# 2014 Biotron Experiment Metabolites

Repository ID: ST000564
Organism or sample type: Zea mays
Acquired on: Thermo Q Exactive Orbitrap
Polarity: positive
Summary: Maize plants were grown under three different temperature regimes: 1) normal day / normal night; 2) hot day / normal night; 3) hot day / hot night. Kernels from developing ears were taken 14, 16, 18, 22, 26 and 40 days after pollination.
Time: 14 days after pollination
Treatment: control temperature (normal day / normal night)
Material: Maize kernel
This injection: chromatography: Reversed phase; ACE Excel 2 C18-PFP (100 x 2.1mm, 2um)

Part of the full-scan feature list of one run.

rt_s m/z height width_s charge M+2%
856 249.1850 1.4e5 5 1 -
857 363.2198 1.1e5 4 1 -
857 89.5072 4.2e5 2 - -
858 81.5211 3.8e5 4 - -
858 83.0409 1.6e5 4 - -
858 590.4258 1.1e5 12 - -
859 286.3102 1.1e5 7 1 -
859 294.2070 2.3e5 5 1 -
860 221.1173 6.5e5 5 1 -
860 277.1800 3.5e5 5 1 -
860 83.0529 1.7e5 3 - -
860 235.1695 1.1e6 5 1 -
860 110.5222 4.9e5 2 - -
860 83.0809 1.6e5 2 - -
861 89.5072 4.1e5 4 - -
861 83.0409 1.6e5 2 - -
862 83.0695 1.5e5 4 - -
863 110.5222 5.4e5 3 - -
864 81.5211 3.2e5 6 - -
864 320.2560 1.9e5 6 1 -
864 312.2536 1.1e5 6 - -
864 298.2741 1.8e5 5 1 -
865 195.1018 1.8e5 6 - -
865 218.1542 1.7e5 5 1 -
865 233.1903 1.7e5 5 1 -
865 958.6460 1.5e5 25 - -
865 280.2639 1.3e5 5 1 -
865 111.5413 1.0e5 21 - -
865 89.5073 4.5e5 5 - -
866 219.1747 1.2e6 5 1 -
867 110.5222 5.4e5 4 - -
867 617.5155 3.7e5 28 - -
867 507.3302 1.2e5 10 1 -
867 90.5073 1.0e5 1 - -
867 963.6053 2.1e5 27 1 22
867 546.4004 1.5e5 11 1 -
868 502.3748 1.3e5 11 - -
868 110.5222 5.4e5 2 - -
868 81.5212 2.8e5 4 - -
869 294.2429 1.2e5 25 - -
869 89.5072 4.6e5 1 - -
870 195.1748 1.6e6 5 1 -
870 177.1639 1.2e6 5 1 -
870 90.5073 9.8e4 4 - -
871 269.2113 2.4e5 7 - -
871 618.5174 1.7e5 26 - -
872 110.5222 5.3e5 4 - -
872 463.3037 1.3e5 11 1 -
873 225.2217 2.1e5 5 1 -
873 83.0809 1.6e5 2 - -
873 83.0530 1.4e5 3 - -
874 110.5222 5.8e5 1 - -
875 419.2763 1.2e5 12 1 -
876 89.5073 5.2e5 7 - -
876 458.3471 1.1e5 12 - -
877 83.0529 1.2e5 2 - -
877 83.0812 1.7e5 5 - -
878 253.2161 1.1e5 5 - -
878 83.0408 1.6e5 8 - -
879 277.1800 2.8e5 4 1 -
879 262.1441 1.4e5 4 1 -
879 90.5074 1.1e5 6 - -
879 89.5072 4.7e5 2 - -
879 271.2273 1.6e5 5 1 -
880 131.5339 8.7e5 246 - -
880 83.0811 1.7e5 5 - -
881 207.0808 3.2e5 5 1 -
881 83.0529 1.5e5 3 - -
881 310.2380 2.1e5 6 - -
882 110.5222 5.9e5 3 - -
882 132.0355 1.2e5 39 - -
883 113.0171 1.2e5 132 - -
883 365.1364 1.8e5 7 1 -
883 163.0757 1.1e5 8 - -
884 346.2713 1.2e5 5 - -
884 297.2422 1.3e6 5 1 -
884 279.2321 2.6e5 5 1 -
884 324.2895 1.7e5 5 1 -
885 132.5316 3.7e5 219 - -
885 83.0525 1.8e5 1 - -
886 89.5073 5.0e5 7 - -
886 447.3139 1.4e5 15 - -
886 443.2409 1.0e5 13 1 -
887 110.5221 5.7e5 1 - -
887 123.0492 1.4e5 7 - -
887 403.2485 1.0e5 10 - -
887 449.2673 1.5e5 20 - -
888 110.5221 5.6e5 1 - -
888 429.3184 1.0e5 5 1 -
889 310.2379 2.3e5 5 1 -
890 81.5210 1.2e5 2 - -
891 279.1591 1.7e6 6 1 2
891 149.0235 5.2e5 6 1 -
891 296.2589 2.7e5 9 1 -
891 205.0863 3.6e5 5 1 -
891 313.1439 2.4e5 5 1 -
891 110.5222 5.9e5 2 - -
892 90.5073 1.1e5 2 - -
893 89.5072 5.0e5 5 - -
893 402.3575 1.2e5 6 1 -
894 110.5222 6.1e5 7 - -
894 380.3367 1.3e5 6 1 -
894 228.2323 1.7e5 7 - -
894 385.2921 1.7e5 5 1 -
894 81.5211 1.4e5 2 - -
895 253.2161 1.4e5 5 1 -
896 271.2271 1.5e5 5 1 -
896 90.5074 1.0e5 3 - -
896 89.5072 5.0e5 2 - -
897 81.5210 1.3e5 2 - -
898 83.0811 1.7e5 7 - -
898 89.5073 5.1e5 3 - -
898 336.3109 2.1e5 5 - -
898 341.2660 2.6e5 5 1 -
898 319.2841 1.1e5 5 1 -
900 718.5297 1.3e5 42 - -
902 81.5211 1.3e5 5 - -
902 110.5222 5.8e5 3 - -
902 89.5072 5.1e5 3 - -
902 84.0581 3.2e5 36 - -
903 90.5074 1.1e5 3 - -
903 182.9853 5.6e5 187 - -
903 421.2661 1.1e5 54 - -
903 413.2329 1.6e5 25 - -
905 83.0804 1.6e5 2 - -
905 90.5074 1.1e5 8 - -
906 254.2483 4.4e5 7 1 -
906 299.2583 1.1e5 6 - -
906 89.5072 5.2e5 4 - -
906 524.3718 1.7e5 8 1 -
907 89.5072 4.6e5 1 - -
908 209.1904 2.7e5 5 - -
908 716.5241 1.1e6 51 1 -
909 89.5072 4.8e5 3 - -
910 110.5222 6.3e5 9 - -
910 785.5895 1.5e5 157 - -
911 84.0581 3.1e5 3 - -
911 83.0525 1.9e5 2 - -
911 83.0807 1.9e5 11 - -
912 83.0525 1.3e5 2 - -
912 98.5126 6.2e5 51 - -
912 199.1695 4.7e5 5 1 -
912 111.1172 2.4e5 5 1 -
913 89.5071 5.0e5 6 - -
914 110.5222 5.9e5 4 - -
914 132.0355 1.1e5 21 - -
916 371.1832 1.2e5 5 - -
916 84.0580 3.3e5 17 - -
917 355.2842 4.7e5 5 1 -
917 391.2513 2.1e5 24 - -
918 340.2842 1.0e5 6 1 -
919 110.5222 5.9e5 5 - -
920 89.5072 5.4e5 3 - -
920 761.5875 4.6e5 165 - -
921 110.5222 5.5e5 2 - -
921 760.5867 9.8e5 169 - -
922 223.2059 3.9e5 5 1 -
922 594.5188 2.3e5 25 - -
922 941.6109 1.7e5 26 - -
923 110.5222 5.6e5 1 - -
923 84.0451 1.4e5 10 - -
923 89.5071 4.6e5 3 - -
923 280.2639 8.8e5 20 1 -
924 593.5131 5.9e5 24 - -
924 110.5191 1.1e5 91 - -
925 940.6046 5.4e5 25 - -
925 576.5076 2.0e5 26 - -
926 90.5073 1.1e5 5 - -
926 486.2741 1.2e5 20 2 -
926 936.6553 1.1e5 25 - -
926 89.5071 4.6e5 7 - -
926 97.0767 4.1e5 207 - -
927 313.2740 1.4e6 25 1 -
927 477.3076 1.1e5 43 - -
927 337.2736 1.5e6 27 1 -
927 939.6000 9.3e5 25 - -
927 934.6477 6.2e5 26 1 -
927 575.5043 4.6e5 27 - -
927 263.2372 3.5e5 21 1 -
927 355.2840 3.2e5 5 1 -
927 475.3452 1.7e5 15 1 -
927 497.3270 1.2e5 17 1 -
932 110.5222 5.6e5 9 - -
932 84.0450 1.4e5 11 - -
933 83.0809 1.9e5 6 - -
934 744.5895 4.3e5 157 - -
934 83.0408 1.9e5 5 - -
934 762.5939 1.3e5 157 - -
934 274.1594 9.8e4 4 - -
934 90.5073 1.1e5 2 - -
934 89.5072 5.0e5 5 - -
935 110.5222 5.3e5 4 - -
935 84.0580 3.1e5 5 - -
935 734.5683 1.7e5 158 - -
935 83.0694 1.9e5 3 - -
937 352.3207 2.1e5 6 1 -
937 374.3026 1.1e5 5 - -
938 98.9847 1.2e5 10 - -
938 784.5875 2.6e5 160 - -
938 745.5945 2.0e5 149 - -
